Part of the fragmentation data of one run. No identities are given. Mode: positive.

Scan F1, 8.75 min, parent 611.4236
strong (>30%): 611.425 423.362
medium (5-30%): 424.366 173.153
weak (<5%): 445.308 425.369 405.353 369.263 335.268 311.223 251.091 233.182 231.196 219.173 205.158 175.132 117.091 115.112

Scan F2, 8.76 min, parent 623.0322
strong (>30%): 623.032 540.007 477.989
medium (5-30%): 558.017 541.009 475.994 455.988 415.972 413.977 393.970 351.958 331.955 289.942
weak (<5%): 559.022 457.983 329.957 291.937 287.949

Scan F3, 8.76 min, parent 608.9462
strong (>30%): 423.362 173.155
medium (5-30%): 607.433 429.286 424.366 371.241 311.219 233.172 231.195 174.156 117.092 115.112
weak (<5%): 488.318 487.324 445.315 369.261 355.073 289.237

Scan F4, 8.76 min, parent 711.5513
strong (>30%): 308.151 290.136 276.269
medium (5-30%): 610.466 530.496 368.317 326.155 309.153 288.123 280.155 277.271 272.257 262.147 259.243 251.093 246.147 244.134 234.144

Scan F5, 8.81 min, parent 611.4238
strong (>30%): 611.423
medium (5-30%): 483.384 239.054 231.195 173.153 115.112
weak (<5%): 608.424 484.386 429.288 369.266 257.062 241.070 233.173 221.050 197.082 185.134 174.162 132.101

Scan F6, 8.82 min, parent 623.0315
strong (>30%): 623.031 558.016 540.006 477.989
medium (5-30%): 541.008 475.994 457.981 455.987 415.973 413.977 393.972 353.958 351.960 331.953 291.938 290.928 264.125
weak (<5%): 329.957

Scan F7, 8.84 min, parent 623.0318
strong (>30%): 623.032 558.014 540.006 477.988
medium (5-30%): 541.008 475.996 457.980 455.988 415.972 413.977 393.970 353.955 351.960 331.951 289.943 269.936 217.160 189.165

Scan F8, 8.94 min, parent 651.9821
strong (>30%): 650.469 173.154 117.093 115.110
medium (5-30%): 649.449 451.318 447.300 429.283 409.348 387.276 291.220 249.214 233.172 231.196 175.133 174.153 125.095 97.103

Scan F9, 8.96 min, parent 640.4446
strong (>30%): 640.444
medium (5-30%): 173.153
weak (<5%): 445.316 430.281 429.279 371.238 369.262 311.221 289.236 243.176 232.198 231.196 214.155 185.137 175.134 174.158 117.092 115.113

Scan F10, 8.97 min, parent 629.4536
strong (>30%): 173.153
medium (5-30%): 627.469 543.393 487.332 445.305 429.282 397.344 387.262 371.243 369.257 311.214 255.158 233.171 231.193 175.131 174.158 117.089 115.112

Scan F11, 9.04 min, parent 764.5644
strong (>30%): 764.564
medium (5-30%): 184.073
weak (<5%): 705.554 703.451 463.345 423.376 411.352 379.233 366.219 362.019 306.137 293.171 191.183 188.112 177.167 148.121 125.100 95.049

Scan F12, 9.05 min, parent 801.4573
strong (>30%): 801.460 594.280 593.275 592.267 533.255
medium (5-30%): 534.253 492.176 472.147 100.956
weak (<5%): 627.488 595.271 561.247 522.184 520.256 493.182 312.122 204.087 151.109

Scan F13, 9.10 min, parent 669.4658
strong (>30%): 669.465 173.154
medium (5-30%): 622.035 573.488 503.355 429.280 411.354 371.243 231.196 214.156 174.157 115.113
weak (<5%): 667.491 543.390 289.236 232.197 185.133 117.090

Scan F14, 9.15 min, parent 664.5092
strong (>30%): 231.197 173.153
medium (5-30%): 622.023 621.421 543.390 429.281 371.240 311.220 289.238 255.154 233.176 232.202 191.183 185.134 175.133 174.156 117.092 115.111

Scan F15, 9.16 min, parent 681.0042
strong (>30%): 679.451 231.202 174.156 173.156 117.091
medium (5-30%): 643.438 435.323 429.284 411.363 347.285 289.238 237.109 233.176 201.163 189.165 185.137 175.146 115.112

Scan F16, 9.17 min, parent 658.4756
strong (>30%): 241.072 231.195 173.153
medium (5-30%): 493.362 429.284 387.280 371.239 369.266 315.145 313.197 297.133 239.054 221.046 195.067 174.157 151.081 117.091 115.112

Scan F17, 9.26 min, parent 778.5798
strong (>30%): 778.581
weak (<5%): 496.326

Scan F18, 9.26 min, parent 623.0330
strong (>30%): 623.031 558.016 540.006 477.989
medium (5-30%): 541.008 478.985 475.996 457.979 455.984 415.973 413.979 393.971 351.961 331.952 289.945
weak (<5%): 329.957 287.950 269.935

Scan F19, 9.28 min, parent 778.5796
strong (>30%): 778.579
weak (<5%): 776.574 775.561 698.498 496.321 425.272 423.370 382.261 355.071 349.288 348.280 316.135 276.268 223.062 203.141 184.074

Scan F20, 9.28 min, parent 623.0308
strong (>30%): 623.031 558.016 540.006 477.990
medium (5-30%): 541.010 478.986 475.994 455.987 415.974 413.974 393.972 353.960 352.942 351.960 333.949 331.954 311.949 289.941

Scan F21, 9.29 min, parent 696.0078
strong (>30%): 231.195 173.154
medium (5-30%): 543.381 429.280 427.300 371.240 369.262 347.277 272.201 243.176 233.176 214.156 185.131 175.131 174.156 157.124 117.091 115.111

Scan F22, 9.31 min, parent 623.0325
strong (>30%): 623.032 558.015 540.006 219.175
medium (5-30%): 541.011 477.990 475.991 455.988 415.974 413.974 393.971 367.142 353.165 351.960 335.154 331.956 289.944 220.178

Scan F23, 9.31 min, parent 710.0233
strong (>30%): 173.154
medium (5-30%): 664.458 601.434 429.279 407.289 405.289 291.217 289.233 233.177 232.201 231.197 192.170 191.172 147.098 135.120 117.086 115.111 115.075

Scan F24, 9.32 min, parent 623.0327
strong (>30%): 623.031 540.006 477.988 219.176
medium (5-30%): 558.016 541.010 475.992 457.984 455.990 415.972 413.978 393.971 353.955 353.163 351.963 335.152 331.955 269.936

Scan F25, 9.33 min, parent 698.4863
strong (>30%): 698.488 173.154
medium (5-30%): 429.280 369.258 231.195 214.154 185.132 175.135 115.113
weak (<5%): 622.422 485.342 427.295 371.242 347.282 313.207 311.223 289.239 174.156

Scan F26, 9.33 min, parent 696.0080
strong (>30%): 231.199 173.154
medium (5-30%): 601.431 543.392 429.284 371.243 347.279 311.222 289.232 243.176 233.175 232.198 214.156 185.132 175.132 174.161 117.092 115.111

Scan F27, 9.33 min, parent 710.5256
strong (>30%): 231.196 173.154 115.111
medium (5-30%): 710.533 433.155 349.253 347.279 309.225 289.238 250.145 249.195 234.216 233.177 232.199 175.133 174.159 151.072 117.090

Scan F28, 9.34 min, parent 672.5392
strong (>30%): 213.075
medium (5-30%): 670.638 577.518 467.348 335.259 297.180 257.242 253.089 231.086 214.078 211.062 193.049 190.905 184.071 177.050 167.079 131.058 111.116

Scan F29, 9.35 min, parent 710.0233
strong (>30%): 233.174 231.200 173.155
medium (5-30%): 551.316 429.280 371.236 369.266 311.216 309.232 291.220 250.142 215.139 175.135 159.142 123.119 117.093 115.111 109.102

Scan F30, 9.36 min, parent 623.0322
strong (>30%): 623.031 558.020 540.007 477.990
medium (5-30%): 541.005 475.993 455.987 415.973 413.980 395.965 393.969 353.955 352.945 351.958 331.952 311.950 290.926 289.942

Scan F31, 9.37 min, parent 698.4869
strong (>30%): 698.487
medium (5-30%): 231.194 173.153 115.111
weak (<5%): 679.464 599.493 577.517 429.285 411.361 371.241 369.256 289.237 243.180 233.172 232.204 214.158 185.135 174.157

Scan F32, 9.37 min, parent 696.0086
strong (>30%): 231.196 173.153 115.112
medium (5-30%): 679.450 599.505 485.344 429.278 387.269 371.238 369.258 311.217 272.195 243.176 233.176 214.157 185.134 175.131 117.090

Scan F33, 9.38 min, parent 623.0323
strong (>30%): 623.033 558.015 540.007 477.990
medium (5-30%): 559.016 541.009 475.992 457.984 455.988 415.970 413.975 395.965 393.971 373.961 353.956 351.962 331.952 291.934

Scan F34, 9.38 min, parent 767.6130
strong (>30%): 308.149
medium (5-30%): 767.604 340.216 326.161 309.153 306.131 290.140 280.154 262.141 244.133 195.004
weak (<5%): 438.278 324.146 291.136 234.147 216.141 210.069 141.095

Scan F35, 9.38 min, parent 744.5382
strong (>30%): 744.538
medium (5-30%): 742.527 686.517 685.524 684.514 632.417 630.396 572.392 363.175 309.153 308.151 290.137 282.277 264.271 262.143 244.134
weak (<5%): 253.108 251.093

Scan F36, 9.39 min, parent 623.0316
strong (>30%): 623.031 558.013 540.007 477.990
medium (5-30%): 541.006 475.995 457.979 455.986 415.972 413.976 393.969 353.955 351.964 333.953 331.952 329.957 311.950 289.945

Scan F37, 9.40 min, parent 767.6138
strong (>30%): 308.151
medium (5-30%): 767.611 512.349 452.332 420.277 340.210 327.162 309.153 306.139 290.136 280.153 262.143 251.095 244.138 234.148 216.139 195.002 175.078

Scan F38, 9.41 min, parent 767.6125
strong (>30%): 308.149 251.091
medium (5-30%): 467.314 326.161 309.153 306.137 290.139 288.126 280.154 262.148 244.131 234.147 195.005
weak (<5%): 438.282 252.094 246.161 216.134 173.152

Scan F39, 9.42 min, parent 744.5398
strong (>30%): 744.539
medium (5-30%): 742.516 685.506 684.511 632.413 489.299 326.156 308.149 251.090
weak (<5%): 742.592 572.395 311.235 309.152 290.139 280.154 262.142 173.137 109.104

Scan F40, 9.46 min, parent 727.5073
strong (>30%): 727.504 231.195 173.154
medium (5-30%): 666.525 487.339 423.364 371.238 369.260 348.275 329.228 311.217 285.156 233.176 214.154 203.181 117.091 116.115 115.111

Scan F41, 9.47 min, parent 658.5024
strong (>30%): 658.500 656.489 546.374
medium (5-30%): 547.379 544.358 434.248 432.234
weak (<5%): 545.392 435.254 433.244 227.088 225.075 203.184 165.096 161.135 153.092 143.006 121.099

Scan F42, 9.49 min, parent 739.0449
strong (>30%): 173.153 117.086 115.114
medium (5-30%): 737.492 735.484 659.474 575.421 421.342 412.377 308.147 307.130 306.135 251.189 233.176 231.194 203.144 175.131 174.156

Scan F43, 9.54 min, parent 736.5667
strong (>30%): 231.194 173.153
medium (5-30%): 734.562 733.564 576.429 575.432 345.181 337.230 289.239 243.182 233.174 178.093 175.133 174.158 159.136 157.121 117.092 115.113

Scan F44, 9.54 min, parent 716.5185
strong (>30%): 173.153 115.109
medium (5-30%): 680.670 617.449 543.387 411.363 371.238 369.265 347.277 311.213 289.230 261.192 235.175 233.171 232.194 231.196 214.165 117.091

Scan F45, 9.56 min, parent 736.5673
strong (>30%): 734.557 733.558 233.173 231.194 173.154 115.112
medium (5-30%): 545.364 483.309 429.296 303.317 291.212 289.240 191.163 175.130 174.157 163.108 157.123 117.092

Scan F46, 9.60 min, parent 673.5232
strong (>30%): 337.238 265.178 193.120 177.089
medium (5-30%): 497.376 425.327 338.232 209.149 191.105 178.091 165.091
weak (<5%): 575.514 498.390 353.273 266.175 166.093 163.146 154.014

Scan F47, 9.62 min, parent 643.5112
strong (>30%): 337.236 193.119 177.089
medium (5-30%): 498.380 497.383 178.093
weak (<5%): 641.469 409.294 355.249 338.238 310.314 265.175 219.056 209.159 194.122 191.108 179.107 109.098

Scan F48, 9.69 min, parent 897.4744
strong (>30%): 675.349 619.284 563.226 163.112
medium (5-30%): 677.358 676.364 621.301 620.298 564.232 471.250 417.181 415.176 219.173 205.121 159.081 149.056 108.053 107.051

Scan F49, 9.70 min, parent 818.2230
strong (>30%): 355.070 299.061 239.095 167.055
medium (5-30%): 431.087 429.090 416.032 373.079 360.030 359.029 357.069 356.067 301.062 300.060 295.100 285.010 281.053 225.044

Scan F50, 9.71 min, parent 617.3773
strong (>30%): 219.173
medium (5-30%): 615.584 540.000 476.174 475.176 352.124 351.130 336.103 335.155 335.095 220.179 175.157
weak (<5%): 615.436 353.158 352.149 320.121 259.166 163.107

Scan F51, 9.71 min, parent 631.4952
strong (>30%): 531.379 530.378 475.319 474.313 353.161 335.151 219.174
medium (5-30%): 587.446 586.437 419.254 418.252 362.189 354.171 336.156 317.138 220.180
weak (<5%): 588.444 476.320

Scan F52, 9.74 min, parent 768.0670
strong (>30%): 231.194 173.153
medium (5-30%): 766.174 765.563 765.160 487.311 429.279 289.234 233.175 232.198 214.156 195.000 176.142 175.133 174.158 117.093 115.112 101.098

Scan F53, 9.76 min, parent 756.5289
strong (>30%): 756.528 173.153
medium (5-30%): 231.194 214.156 185.134 117.093 115.111
weak (<5%): 754.048 429.280 387.267 371.242 369.263 299.066 289.237 249.205 243.180 233.178 174.158

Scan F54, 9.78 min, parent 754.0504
strong (>30%): 231.193 173.153
medium (5-30%): 487.333 429.280 369.260 347.276 311.220 272.196 249.205 243.174 233.175 214.155 185.135 175.133 174.157 159.141 117.092 115.113

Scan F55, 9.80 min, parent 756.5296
strong (>30%): 756.525 231.196 173.152
medium (5-30%): 754.581 545.373 453.338 429.283 427.297 371.238 369.253 359.025 299.069 285.094 174.156 159.141 117.093 115.113 115.075

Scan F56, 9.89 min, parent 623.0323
strong (>30%): 623.034 540.002 477.987
medium (5-30%): 558.015 541.007 475.989 457.988 455.989 415.969 413.976 411.977 405.372 393.971 373.962 331.951 311.945 292.923 287.949

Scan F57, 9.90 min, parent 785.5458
strong (>30%): 785.554 231.195 173.153
medium (5-30%): 783.487 781.647 781.591 371.237 336.145 318.127 239.052 198.161 191.167 186.131 185.133 184.075 175.140 115.112 105.071

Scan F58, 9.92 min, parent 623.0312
strong (>30%): 623.032 558.016 540.010 477.989
medium (5-30%): 541.014 475.993 455.992 415.972 414.973 413.970 393.970 352.947 351.958 331.957 329.958 290.928 289.942 245.934

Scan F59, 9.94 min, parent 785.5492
strong (>30%): 785.552 173.153
medium (5-30%): 736.591 522.400 429.281 289.236 272.198 255.162 243.177 234.181 231.196 214.156 185.136 115.113
weak (<5%): 311.216 175.132 174.159 117.090

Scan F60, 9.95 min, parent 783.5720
strong (>30%): 521.390 231.195 214.158 173.153
medium (5-30%): 736.594 735.581 522.396 409.273 391.256 387.277 369.261 347.276 336.141 233.175 185.136 174.155 117.090 115.114

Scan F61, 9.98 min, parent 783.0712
strong (>30%): 231.193 173.153
medium (5-30%): 545.367 429.284 369.268 347.280 311.218 289.239 272.198 255.154 249.208 243.176 233.173 214.157 185.133 174.157 117.091 115.111

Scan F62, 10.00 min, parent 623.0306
strong (>30%): 623.032 558.013 540.006 477.993
medium (5-30%): 621.419 559.017 541.006 475.993 455.992 415.975 413.977 395.976 393.974 351.967 331.955 290.927 289.943 287.955

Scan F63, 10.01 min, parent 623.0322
strong (>30%): 623.036 558.017 540.006 477.991 455.988 393.970
medium (5-30%): 541.009 475.996 457.979 415.970 413.974 373.957 353.958 351.958 331.953 289.943 287.946 274.933

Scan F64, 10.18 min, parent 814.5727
strong (>30%): 814.566 173.154
medium (5-30%): 795.549 430.281 429.284 369.269 347.283 307.239 290.247 289.241 255.154 233.173 231.199 214.154 185.132 175.134 117.091 115.113

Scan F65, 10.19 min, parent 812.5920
strong (>30%): 173.153
medium (5-30%): 543.385 487.322 371.245 313.200 289.234 249.208 233.176 232.194 231.195 214.156 185.132 175.132 174.162 159.137 117.089 115.113 99.084

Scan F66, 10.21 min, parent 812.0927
strong (>30%): 231.195 214.157 173.153 115.113
medium (5-30%): 430.279 429.287 371.238 307.243 289.238 255.155 249.207 243.179 233.177 185.136 175.132 174.157 157.119 117.091

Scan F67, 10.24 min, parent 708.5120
strong (>30%): 663.450 608.394 607.390 552.336 551.329 496.268 495.266
medium (5-30%): 665.445 664.458 609.393 553.351 553.329 497.270 440.201 439.204 423.360 123.080
weak (<5%): 706.573

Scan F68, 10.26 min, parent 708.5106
strong (>30%): 663.453 608.395 607.390 552.331 551.328 495.265
medium (5-30%): 665.461 664.456 609.398 553.333 497.271 496.269 439.203
weak (<5%): 708.510 554.342 440.207 383.140

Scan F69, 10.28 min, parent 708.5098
strong (>30%): 663.452 608.393 607.390 552.331 551.328 495.265
medium (5-30%): 664.456 609.395 553.334 496.268 439.202
weak (<5%): 708.511 665.460 497.271 440.206 383.140

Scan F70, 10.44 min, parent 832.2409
strong (>30%): 359.027 356.070 355.070 299.061 239.095 167.056
medium (5-30%): 429.088 416.039 415.036 373.080 360.030 357.069 344.977 300.063 285.010 281.051 240.097 225.043

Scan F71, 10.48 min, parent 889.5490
strong (>30%): 889.547 887.572 612.251 611.250 610.243 593.276 592.270 551.234
medium (5-30%): 869.538 609.263 595.282 594.281 591.254 579.226 552.225 549.205 534.277 533.259

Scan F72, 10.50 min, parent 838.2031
strong (>30%): 838.195 361.025 358.068 357.067 356.070 355.069 301.060 300.062 299.062 241.092 240.096 239.094 225.042 167.056
medium (5-30%): 360.029 359.030 302.061 285.010

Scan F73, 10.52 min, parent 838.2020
strong (>30%): 838.196 361.027 358.069 357.069 356.071 355.071 301.060 300.062 299.061 241.093 240.096 239.095 225.044 167.055
medium (5-30%): 417.033 360.028 359.030 302.061

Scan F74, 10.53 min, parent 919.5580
strong (>30%): 919.557 901.550 622.280 578.288 563.266 506.267
medium (5-30%): 902.554 651.280 623.278 604.268 591.258 579.290 564.266 536.243 535.239 507.273 492.250 477.266

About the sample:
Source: Atta texana
MS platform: maXis
Run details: setting: fungus garden layer B; material: fungus garden; extract: dichloromethane-methanol (2:1); method: C18 reversed phase LC, maXis Q-TOF, ESI positive
Data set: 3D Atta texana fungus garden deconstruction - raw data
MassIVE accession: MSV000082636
